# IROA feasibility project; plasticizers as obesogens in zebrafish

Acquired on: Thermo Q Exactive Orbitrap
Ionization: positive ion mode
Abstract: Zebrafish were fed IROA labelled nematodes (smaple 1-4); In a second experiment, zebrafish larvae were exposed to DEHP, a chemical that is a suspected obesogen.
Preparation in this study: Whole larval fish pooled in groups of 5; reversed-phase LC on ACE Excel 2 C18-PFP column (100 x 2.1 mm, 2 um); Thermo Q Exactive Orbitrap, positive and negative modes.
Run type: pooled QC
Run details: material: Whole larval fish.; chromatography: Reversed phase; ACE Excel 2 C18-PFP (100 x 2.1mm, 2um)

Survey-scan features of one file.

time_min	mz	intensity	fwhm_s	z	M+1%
1.83	179.999	1.1e5	6	-	-
1.83	440.981	1.1e5	4	-	-
1.83	137.009	8.8e4	4	-	-
1.83	192.015	7.5e4	1	-	-
1.83	230.097	7.5e4	3	-	-
1.83	232.076	6.4e4	3	-	-
1.83	436.984	6.2e4	2	-	-
1.83	410.022	5.7e4	3	-	-
1.83	113.034	4.9e4	1	-	-
1.84	214.003	2.8e5	5	-	-
1.84	115.003	1.9e5	3	-	-
1.84	291.009	1.6e5	5	-	-
1.84	445.000	1.4e5	4	-	-
1.84	404.035	1.4e5	3	-	-
1.84	621.051	1.4e5	4	-	-
1.84	616.038	1.4e5	4	-	-
1.84	426.019	1.3e5	3	-	-
1.84	223.039	1.3e5	3	-	-
1.84	165.039	1.2e5	3	-	-
1.84	169.036	1.0e5	6	-	-
1.84	102.034	8.9e4	1	-	-
1.84	151.042	8.6e4	2	-	-
1.84	430.491	5.7e4	3	-	-
1.84	84.020	3.6e4	4	-	-
1.84	314.040	3.0e5	3	-	-
1.84	252.070	1.5e5	3	-	-
1.84	117.018	8.8e4	5	-	-
1.84	310.530	8.8e4	2	-	-
1.84	218.085	7.1e4	3	-	-
1.84	434.999	6.1e4	1	-	-
1.84	259.085	5.2e4	1	-	-
1.84	133.032	1.7e5	3	-	-
1.84	113.505	1.5e5	6	-	-
1.84	169.010	1.2e5	6	-	-
1.84	146.515	1.2e5	4	-	-
1.85	119.090	1.5e5	9	-	-
1.85	291.952	1.4e5	7	-	-
1.85	88.076	1.2e5	14	-	-
1.85	203.002	9.8e4	3	-	-
1.85	519.022	7.7e4	3	-	-
